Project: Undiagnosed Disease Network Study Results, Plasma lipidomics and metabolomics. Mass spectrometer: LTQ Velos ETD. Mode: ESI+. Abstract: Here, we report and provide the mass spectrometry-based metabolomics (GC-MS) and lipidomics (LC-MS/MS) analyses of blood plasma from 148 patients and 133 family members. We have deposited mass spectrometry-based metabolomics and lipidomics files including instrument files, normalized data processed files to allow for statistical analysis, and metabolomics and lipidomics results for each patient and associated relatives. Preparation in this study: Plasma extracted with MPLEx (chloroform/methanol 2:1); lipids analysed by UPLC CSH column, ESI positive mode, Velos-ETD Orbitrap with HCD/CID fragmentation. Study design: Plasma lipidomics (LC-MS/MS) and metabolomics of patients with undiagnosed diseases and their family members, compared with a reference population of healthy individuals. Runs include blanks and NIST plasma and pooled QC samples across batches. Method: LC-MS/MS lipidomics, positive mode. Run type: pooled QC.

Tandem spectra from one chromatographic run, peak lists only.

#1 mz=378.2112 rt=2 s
361.258|100,
360.293|67,
343.233|26,
318.161|11,
280.178|10,
248.225|20,
171.173|11,
157.129|52,
142.177|10,
141.134|26,
139.131|11,
115.073|28,
111.054|24,
99.072|56

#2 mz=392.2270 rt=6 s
375.188|100,
374.250|53,
357.154|40,
356.306|10,
329.102|15,
157.077|22,
149.105|11,
141.080|11,
127.041|14,
123.072|11,
115.144|19,
113.008|25,
99.118|25,
97.098|19

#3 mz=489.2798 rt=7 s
480.818|100,
472.284|85,
471.217|98,
454.313|21,
453.318|13,
445.136|16,
443.281|14,
431.295|14,
429.233|20,
401.190|12,
390.976|17,
369.120|15,
359.267|16,
357.176|12

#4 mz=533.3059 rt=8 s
524.887|96,
521.896|17,
516.297|100,
515.284|100,
514.626|21,
498.279|29,
497.326|19,
489.153|24,
475.219|44,
473.265|56,
445.306|25,
435.089|23,
413.229|20,
403.227|51

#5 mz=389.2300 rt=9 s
372.245|100,
371.282|65,
361.411|5,
354.283|8,
353.328|8,
345.317|6,
343.146|15,
331.383|9,
329.233|15,
301.203|5,
291.156|9,
277.273|5,
255.192|5,
213.149|5

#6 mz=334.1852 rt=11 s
317.167|100,
316.209|38,
299.245|14,
171.119|22,
169.120|38,
157.163|14,
125.094|13,
123.127|14,
115.092|29,
113.135|20,
109.063|20,
101.125|35,
99.061|23,
97.097|35

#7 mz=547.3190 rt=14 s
538.725|13,
530.440|56,
529.540|100,
528.670|46,
525.090|12,
512.331|25,
511.301|14,
503.161|18,
489.236|21,
487.284|20,
473.371|11,
449.156|26,
427.308|13,
417.340|46

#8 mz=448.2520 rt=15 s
431.184|100,
430.252|26,
413.239|33,
403.296|11,
381.306|9,
371.201|14,
318.254|31,
169.050|22,
157.082|12,
123.099|15,
115.059|17,
113.024|13,
99.027|14,
97.064|13

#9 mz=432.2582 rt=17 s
432.255|29,
416.228|100,
415.165|62,
398.179|19,
397.246|13,
389.247|7,
387.305|5,
375.187|6,
373.039|8,
345.246|5,
333.236|5,
322.871|7,
320.966|12,
303.264|6

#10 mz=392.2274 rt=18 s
375.248|100,
374.416|78,
373.699|11,
357.227|40,
329.286|14,
169.143|11,
157.063|29,
149.031|14,
123.056|13,
115.051|15,
113.136|31,
111.141|17,
99.042|25,
97.129|20

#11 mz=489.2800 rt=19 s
480.863|74,
472.331|82,
471.221|100,
454.265|23,
453.352|10,
445.172|16,
443.344|11,
431.387|14,
429.256|21,
426.320|15,
401.247|13,
391.123|19,
369.276|10,
359.344|23

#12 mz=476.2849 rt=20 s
460.296|82,
459.267|100,
458.340|12,
442.272|15,
433.297|10,
431.261|8,
419.319|15,
417.193|21,
400.268|9,
389.239|13,
378.993|11,
363.194|12,
347.192|12,
346.136|7

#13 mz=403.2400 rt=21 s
403.237|100,
386.208|82,
385.291|79,
368.322|16,
367.359|12,
359.257|12,
358.243|12,
357.322|16,
343.230|12,
329.163|17,
326.266|10,
305.105|10,
283.202|25,
255.109|10

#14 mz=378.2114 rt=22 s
361.223|100,
360.180|92,
343.283|38,
318.335|19,
248.157|47,
159.150|19,
157.132|75,
141.114|33,
123.159|36,
115.130|54,
113.130|40,
111.051|28,
109.140|26,
97.048|37

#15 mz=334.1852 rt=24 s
317.208|100,
316.304|52,
299.241|26,
274.176|10,
171.085|18,
169.214|30,
167.114|12,
157.175|30,
149.123|27,
113.131|13,
111.139|10,
109.144|11,
101.047|34,
99.127|13

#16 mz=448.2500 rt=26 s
431.220|100,
430.335|23,
413.230|26,
385.075|10,
371.237|13,
318.219|43,
169.083|30,
157.148|13,
123.094|17,
115.084|16,
113.056|15,
109.083|11,
99.094|15,
97.080|12

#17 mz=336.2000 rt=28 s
319.164|58,
318.253|100,
300.339|10,
290.173|10,
279.204|7,
278.204|15,
276.156|13,
248.295|8,
222.164|10,
164.105|6,
159.085|6,
125.099|6,
111.015|7,
101.102|14

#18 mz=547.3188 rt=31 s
530.392|100,
529.490|86,
528.722|96,
512.331|42,
511.229|13,
489.318|24,
487.360|33,
473.226|15,
470.326|13,
459.200|19,
449.089|25,
427.081|27,
417.378|54,
361.217|13

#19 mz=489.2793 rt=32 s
481.510|19,
480.816|74,
472.275|78,
471.287|100,
470.273|9,
454.362|21,
445.308|14,
431.407|18,
429.128|27,
401.291|13,
391.134|18,
369.186|11,
359.199|17,
283.230|10

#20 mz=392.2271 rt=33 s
375.170|100,
374.241|57,
357.202|38,
341.214|13,
329.202|11,
157.034|34,
141.176|9,
127.119|13,
125.090|10,
123.096|15,
113.137|25,
111.141|9,
99.020|21,
97.046|23

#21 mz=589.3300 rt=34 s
572.352|75,
571.307|100,
554.437|50,
545.334|20,
531.347|26,
513.435|26,
501.291|24,
491.193|63,
469.352|25,
459.264|76,
457.147|18,
401.331|20,
399.133|19,
343.252|24

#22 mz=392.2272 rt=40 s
375.167|100,
374.292|55,
357.224|40,
341.134|14,
329.193|12,
171.094|15,
157.011|26,
141.114|11,
123.027|13,
115.045|11,
113.033|25,
111.047|12,
99.096|33,
97.115|24

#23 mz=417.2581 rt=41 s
401.250|100,
383.255|27,
373.259|11,
358.225|6,
355.288|6,
343.212|5,
341.243|16,
288.284|5,
181.162|4,
157.068|9,
113.089|6,
111.101|5,
99.047|12,
97.098|7

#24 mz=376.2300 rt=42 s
359.151|100,
358.353|27,
341.209|32,
301.095|6,
299.196|8,
169.109|8,
157.048|51,
141.007|6,
123.076|6,
115.078|9,
113.039|9,
111.076|7,
99.025|35,
97.063|9

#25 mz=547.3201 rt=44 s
530.278|75,
529.391|100,
528.675|35,
512.299|31,
511.281|13,
503.357|15,
489.340|19,
487.238|26,
459.432|10,
449.193|18,
427.202|12,
417.297|42,
343.196|11,
303.224|9

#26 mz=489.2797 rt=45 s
480.893|94,
472.295|71,
471.252|100,
454.339|26,
453.362|13,
443.294|10,
431.296|17,
429.213|22,
426.288|10,
415.377|15,
401.242|21,
391.081|11,
369.238|11,
359.320|13

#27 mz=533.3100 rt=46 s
524.833|100,
521.885|18,
516.275|72,
515.345|83,
498.308|49,
497.318|25,
475.321|32,
473.246|44,
459.270|18,
456.235|22,
435.136|26,
413.305|31,
403.237|46,
343.125|24

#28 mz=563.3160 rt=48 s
546.387|54,
545.188|100,
528.337|34,
505.270|23,
503.375|36,
475.295|15,
465.130|39,
459.237|13,
449.244|13,
447.321|14,
443.154|30,
433.276|31,
405.263|13,
349.182|12

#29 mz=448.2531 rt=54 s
448.260|30,
431.198|100,
430.374|34,
413.293|32,
371.192|14,
318.103|33,
204.171|11,
169.049|28,
141.052|12,
123.099|11,
115.063|18,
113.118|15,
109.128|12,
99.103|18

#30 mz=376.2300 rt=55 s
359.149|100,
358.384|26,
341.158|41,
316.281|6,
299.123|9,
169.136|7,
157.054|58,
123.118|9,
115.109|7,
113.028|11,
111.151|6,
101.064|7,
99.021|36,
97.128|11

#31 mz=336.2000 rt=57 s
319.282|55,
318.272|100,
301.228|15,
300.241|17,
294.349|10,
292.261|10,
290.220|17,
278.247|16,
277.158|8,
276.145|11,
222.188|11,
113.139|7,
101.088|13,
99.103|12

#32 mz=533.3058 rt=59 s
533.305|100,
524.803|53,
516.300|43,
515.230|61,
498.045|23,
489.343|9,
475.282|16,
473.226|15,
445.289|8,
435.035|11,
413.123|11,
403.173|24,
345.179|9,
271.136|9

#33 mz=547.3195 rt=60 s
530.333|62,
529.551|100,
528.743|63,
512.243|36,
511.304|13,
503.388|13,
501.209|13,
489.289|34,
487.102|33,
459.307|13,
449.074|20,
427.281|18,
417.270|59,
329.023|11

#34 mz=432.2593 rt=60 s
416.247|100,
415.239|73,
398.274|14,
397.215|10,
389.285|9,
387.204|10,
375.222|11,
373.344|15,
356.411|7,
333.331|7,
323.026|7,
313.180|9,
303.256|7,
123.137|7

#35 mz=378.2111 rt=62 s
361.166|100,
360.159|82,
343.108|26,
318.257|25,
248.205|36,
157.156|36,
141.140|34,
123.153|30,
115.066|47,
113.053|44,
111.050|36,
101.013|36,
99.067|77,
97.086|40

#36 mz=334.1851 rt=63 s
317.152|100,
316.260|50,
299.263|19,
171.177|33,
169.057|21,
167.060|19,
157.077|22,
149.118|19,
115.042|28,
113.044|26,
111.132|15,
109.053|27,
99.051|20,
97.063|34

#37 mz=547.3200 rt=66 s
547.312|100,
530.294|48,
529.438|54,
528.746|59,
512.325|21,
511.365|9,
503.260|12,
489.260|19,
487.284|23,
459.289|12,
449.190|28,
427.211|13,
417.322|36,
357.258|14

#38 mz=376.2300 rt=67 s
359.205|100,
358.313|28,
341.117|38,
301.181|6,
299.159|7,
169.150|8,
157.021|48,
123.059|8,
115.026|6,
113.025|11,
111.067|5,
109.063|6,
99.036|37,
96.998|8

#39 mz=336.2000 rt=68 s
319.223|48,
318.157|100,
301.218|12,
292.229|8,
290.251|9,
278.163|13,
276.214|19,
248.303|11,
222.255|13,
181.220|11,
141.136|10,
115.101|12,
113.038|12,
97.111|14

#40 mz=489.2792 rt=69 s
489.273|100,
480.826|59,
472.232|51,
471.313|54,
470.696|19,
454.291|17,
453.279|10,
445.253|13,
431.315|11,
429.250|9,
401.188|12,
391.092|10,
369.282|9,
359.190|16

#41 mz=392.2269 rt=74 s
392.228|69,
375.173|100,
374.414|73,
357.195|35,
356.344|13,
341.103|13,
329.215|13,
157.066|25,
123.083|15,
115.024|18,
113.128|22,
101.106|15,
99.055|23,
97.075|28

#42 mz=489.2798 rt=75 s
489.277|100,
483.711|7,
480.847|54,
472.257|60,
471.194|71,
454.365|9,
445.301|8,
431.326|14,
429.262|10,
427.352|9,
415.222|7,
401.346|8,
391.131|12,
359.308|12

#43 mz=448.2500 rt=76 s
431.173|100,
430.251|23,
413.157|31,
371.213|13,
318.163|38,
204.103|12,
169.036|27,
156.999|11,
141.058|11,
123.077|15,
115.084|18,
109.062|14,
99.031|16,
97.045|12

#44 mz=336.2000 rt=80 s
319.165|65,
318.223|100,
301.168|13,
300.237|16,
291.120|10,
278.115|13,
276.180|11,
248.229|14,
123.134|13,
115.072|10,
113.057|11,
101.104|8,
99.093|10,
97.118|9

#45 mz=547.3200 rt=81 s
530.357|75,
529.366|100,
528.667|43,
515.323|17,
512.310|35,
503.046|15,
489.261|22,
487.240|33,
459.270|22,
449.114|25,
427.181|21,
417.211|42,
373.338|12,
357.231|13

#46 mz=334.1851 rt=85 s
317.250|100,
316.339|34,
299.201|23,
275.942|10,
274.247|18,
171.082|17,
169.210|28,
167.116|18,
149.176|18,
123.163|13,
115.133|17,
111.110|11,
109.148|17,
99.121|19

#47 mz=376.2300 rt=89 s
359.193|100,
358.391|25,
341.152|39,
313.064|6,
299.233|7,
169.090|10,
157.022|50,
125.153|5,
123.157|6,
115.104|9,
113.119|9,
111.034|6,
99.033|37,
97.053|14

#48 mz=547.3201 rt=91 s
530.299|75,
529.442|100,
528.652|45,
512.332|29,
511.329|12,
503.260|19,
502.337|13,
501.272|13,
489.329|25,
487.163|35,
470.226|11,
459.254|12,
449.079|23,
417.190|57

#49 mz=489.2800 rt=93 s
480.872|73,
472.166|70,
471.241|100,
454.293|26,
453.184|17,
445.256|15,
443.217|12,
431.195|22,
429.193|25,
391.125|17,
369.159|13,
359.169|27,
357.193|12,
299.057|10

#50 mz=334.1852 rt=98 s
317.214|100,
316.225|46,
299.185|19,
171.033|43,
169.112|44,
166.985|17,
157.126|24,
131.066|17,
115.118|28,
113.070|16,
111.096|18,
101.088|39,
99.033|25,
97.072|41

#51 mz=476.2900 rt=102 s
459.252|100,
458.353|14,
441.261|18,
401.175|4,
399.207|8,
378.060|4,
346.283|12,
329.247|4,
181.171|4,
157.049|7,
155.060|4,
123.028|10,
113.146|7,
99.040|5

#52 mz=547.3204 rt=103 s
538.645|8,
530.207|45,
529.198|100,
512.335|24,
511.361|9,
503.338|11,
489.304|11,
487.176|27,
473.366|8,
459.341|14,
449.202|13,
427.236|8,
417.292|29,
357.161|7

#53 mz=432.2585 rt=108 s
416.264|100,
415.329|67,
405.245|5,
398.268|9,
397.269|10,
387.260|7,
375.313|12,
373.252|13,
369.450|4,
345.295|8,
335.169|6,
321.013|7,
275.238|5,
169.111|4

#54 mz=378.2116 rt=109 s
361.268|98,
360.298|100,
343.249|26,
318.165|18,
248.241|27,
231.129|13,
157.063|43,
142.090|16,
141.062|49,
137.112|14,
115.079|51,
113.060|33,
101.054|15,
97.061|60

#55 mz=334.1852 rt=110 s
317.176|100,
316.253|36,
299.241|20,
215.126|15,
171.154|23,
169.197|34,
157.137|19,
149.187|15,
139.065|13,
123.150|15,
115.125|19,
113.145|21,
99.128|15,
97.091|41

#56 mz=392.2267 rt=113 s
392.227|82,
375.224|100,
374.351|71,
373.291|14,
357.222|41,
341.131|12,
332.170|14,
329.237|14,
157.082|33,
141.089|12,
113.040|29,
111.050|12,
99.027|30,
97.086|16

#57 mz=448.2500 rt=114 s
431.200|100,
430.435|35,
413.084|37,
371.156|16,
318.130|35,
204.124|10,
169.097|31,
157.065|20,
123.001|14,
115.004|16,
109.035|12,
101.022|10,
98.991|18,
97.039|14

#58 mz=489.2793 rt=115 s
489.284|100,
480.781|53,
472.223|49,
471.141|54,
454.321|13,
453.351|13,
445.430|7,
431.376|11,
429.194|10,
401.186|9,
391.030|8,
359.161|16,
357.148|7,
227.021|7

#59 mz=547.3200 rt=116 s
539.003|25,
530.402|66,
529.476|100,
528.661|54,
512.457|32,
511.850|15,
503.324|34,
501.343|18,
489.311|33,
487.311|30,
449.102|38,
417.245|72,
357.118|18,
123.056|21

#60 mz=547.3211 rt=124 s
530.272|69,
529.340|100,
528.545|32,
512.302|33,
511.203|15,
503.408|12,
501.132|10,
489.344|22,
487.349|29,
471.377|10,
459.295|21,
449.100|21,
443.313|10,
417.376|34

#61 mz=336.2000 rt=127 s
319.167|53,
318.200|100,
301.122|10,
300.255|16,
290.077|8,
278.190|15,
276.097|11,
248.150|10,
222.224|10,
164.151|6,
157.083|6,
141.069|6,
123.096|11,
115.121|7

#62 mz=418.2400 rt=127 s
401.179|100,
400.151|25,
383.228|23,
373.291|8,
365.231|5,
358.178|5,
355.278|7,
341.131|13,
157.029|8,
123.159|7,
113.120|6,
111.101|7,
99.097|11,
97.115|7

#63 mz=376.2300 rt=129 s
359.192|100,
358.406|22,
341.097|33,
331.057|20,
313.143|7,
299.158|9,
287.960|7,
169.053|8,
157.063|51,
141.166|6,
123.040|8,
113.090|9,
99.027|32,
97.043|9

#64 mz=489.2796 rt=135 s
480.799|62,
472.198|59,
471.219|100,
454.268|14,
445.177|10,
443.295|10,
431.221|17,
429.256|14,
426.245|10,
415.236|10,
401.269|10,
391.055|15,
367.976|10,
359.239|19

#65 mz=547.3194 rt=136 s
538.947|10,
530.220|100,
529.283|93,
528.599|14,
515.303|16,
512.351|16,
511.267|9,
503.241|11,
501.323|8,
489.377|11,
487.378|9,
459.371|9,
449.006|7,
417.312|27

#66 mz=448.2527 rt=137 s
448.246|55,
431.229|100,
430.332|33,
413.088|33,
403.338|9,
385.316|10,
371.188|13,
318.173|29,
169.053|26,
157.158|11,
123.037|11,
115.056|14,
99.080|11,
97.035|10

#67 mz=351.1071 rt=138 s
334.273|9,
333.281|100,
315.219|13,
309.146|8,
307.239|12,
305.171|20,
293.171|22,
291.127|13,
279.158|5,
263.213|12,
249.244|9,
237.232|5,
181.046|6,
123.127|7

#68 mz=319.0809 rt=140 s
302.102|86,
256.096|100,
218.793|16,
179.156|22,
145.949|17,
135.116|20,
115.075|26,
100.047|18,
99.043|37,
97.064|21

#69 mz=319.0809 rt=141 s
302.117|100,
301.177|99,
300.308|8,
291.244|6,
283.162|14,
273.253|12,
261.094|5,
191.202|9,
169.067|6,
158.090|7,
157.158|13,
151.176|6,
109.115|5,
99.137|5

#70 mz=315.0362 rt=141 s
300.195|7,
298.212|10,
297.165|100,
296.318|7,
287.183|61,
283.814|6,
283.012|82,
279.194|6,
273.265|5,
269.184|26,
255.059|15,
227.173|6,
219.020|5,
187.104|7

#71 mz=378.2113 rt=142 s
361.216|92,
360.211|100,
343.258|31,
318.179|22,
248.143|29,
157.105|37,
141.047|29,
123.127|21,
115.064|65,
113.149|38,
111.045|29,
109.147|19,
99.052|78,
97.043|42

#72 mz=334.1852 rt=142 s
317.173|100,
316.230|84,
299.232|17,
171.088|28,
169.064|33,
167.106|17,
157.051|24,
149.101|14,
123.076|14,
115.025|17,
113.081|21,
109.132|22,
101.075|36,
99.114|18

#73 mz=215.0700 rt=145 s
197.065|5,
185.041|2,
183.133|3,
165.077|11,
137.042|3,
119.035|100,
101.068|23,
97.018|10,
83.065|20,
71.059|7

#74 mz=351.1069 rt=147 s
333.204|100,
315.161|13,
309.338|10,
305.080|19,
293.212|9,
291.190|22,
289.273|11,
277.265|14,
263.086|9,
249.167|8,
237.250|7,
225.148|7,
193.046|11,
165.179|7

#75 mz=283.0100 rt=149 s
265.161|75,
264.327|5,
247.147|15,
241.027|8,
239.181|14,
237.192|14,
225.211|6,
223.222|8,
221.054|16,
195.174|21,
177.089|100,
133.100|91,
123.063|14,
89.101|50

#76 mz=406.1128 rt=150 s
389.184|12,
388.291|10,
387.255|7,
374.176|2,
371.247|2,
346.246|2,
292.996|19,
157.049|2,
123.125|2,
115.103|1,
114.044|100,
113.135|2,
99.052|2,
97.107|2

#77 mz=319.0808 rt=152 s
302.180|51,
301.145|100,
291.311|17,
287.217|9,
283.136|18,
273.160|11,
261.201|9,
259.206|13,
205.143|11,
191.211|11,
183.107|10,
171.185|7,
123.121|9,
99.027|12

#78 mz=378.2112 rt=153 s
361.185|83,
360.173|100,
318.167|62,
290.354|29,
248.136|72,
157.131|63,
141.108|46,
123.145|31,
115.143|49,
113.057|52,
111.041|53,
101.128|34,
99.040|98,
95.111|37

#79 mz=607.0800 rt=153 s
484.696|5,
363.175|5,
321.134|5,
315.036|100,
283.007|6,
223.092|7,
209.079|5,
181.084|4,
133.086|4,
123.079|4,
123.041|11,
113.059|5,
101.059|4,
99.044|7

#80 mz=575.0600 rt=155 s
557.374|13,
539.325|4,
515.286|6,
501.297|4,
487.288|4,
445.206|6,
444.318|4,
443.218|5,
369.249|4,
329.301|5,
315.033|100,
311.111|4,
282.999|91,
255.190|5

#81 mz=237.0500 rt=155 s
219.157|100,
209.149|6,
205.007|24,
201.203|9,
195.158|9,
191.152|10,
181.114|4,
179.179|19,
175.216|4,
163.206|6,
137.098|5,
123.058|15,
119.056|7,
109.125|4

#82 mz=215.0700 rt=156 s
197.081|7,
185.115|4,
183.041|5,
173.063|1,
165.021|10,
137.171|3,
119.055|100,
101.062|25,
96.995|12,
83.085|20,
71.072|7

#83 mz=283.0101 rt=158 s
265.138|100,
237.162|10,
225.178|21,
223.194|20,
221.079|14,
209.100|19,
201.050|10,
195.035|24,
177.113|77,
151.176|9,
139.121|10,
133.050|61,
123.134|17,
89.099|27

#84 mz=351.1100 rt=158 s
291.156|22,
291.119|19,
268.997|10,
268.914|69,
263.124|11,
249.145|10,
237.109|48,
193.083|12,
187.034|16,
186.995|100,
186.911|89,
137.057|10,
123.041|45,
104.992|61

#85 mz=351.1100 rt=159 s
333.306|24,
305.200|7,
293.172|20,
291.164|43,
277.067|8,
268.993|100,
263.288|15,
251.242|14,
249.232|10,
237.169|33,
221.175|8,
193.160|9,
179.193|7,
123.127|16

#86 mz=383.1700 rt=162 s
365.174|83,
351.136|21,
325.182|23,
323.157|43,
309.089|28,
301.127|100,
295.184|72,
253.096|93,
251.088|28,
237.125|22,
181.074|21,
179.089|22,
137.046|51,
123.041|41

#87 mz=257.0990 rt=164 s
240.225|12,
239.082|100,
238.162|10,
229.222|9,
225.161|19,
221.176|12,
213.044|24,
212.170|9,
211.180|28,
197.098|16,
183.205|10,
175.071|68,
159.090|42,
123.127|8

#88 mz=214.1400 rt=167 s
197.165|55,
196.146|86,
195.131|17,
186.202|35,
185.135|33,
179.144|12,
178.206|17,
171.206|100,
170.102|27,
169.133|25,
168.168|24,
156.189|16,
150.182|17,
142.116|13

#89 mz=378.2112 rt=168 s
361.162|90,
360.228|100,
359.336|27,
343.148|28,
318.269|30,
290.229|23,
289.323|25,
248.178|44,
157.002|48,
123.072|30,
115.012|43,
113.052|40,
99.011|52,
97.104|32

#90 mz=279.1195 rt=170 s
261.172|100,
251.159|7,
243.159|14,
237.198|6,
233.165|13,
221.117|14,
219.067|16,
217.082|5,
205.149|8,
201.110|8,
191.105|22,
179.219|6,
151.185|5,
123.075|9

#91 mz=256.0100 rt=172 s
256.010|98,
239.095|100,
238.161|47,
237.151|24,
224.119|5,
221.036|6,
220.183|5,
213.207|6,
210.168|7,
209.201|4,
197.145|5,
196.133|21,
195.130|13,
137.128|9
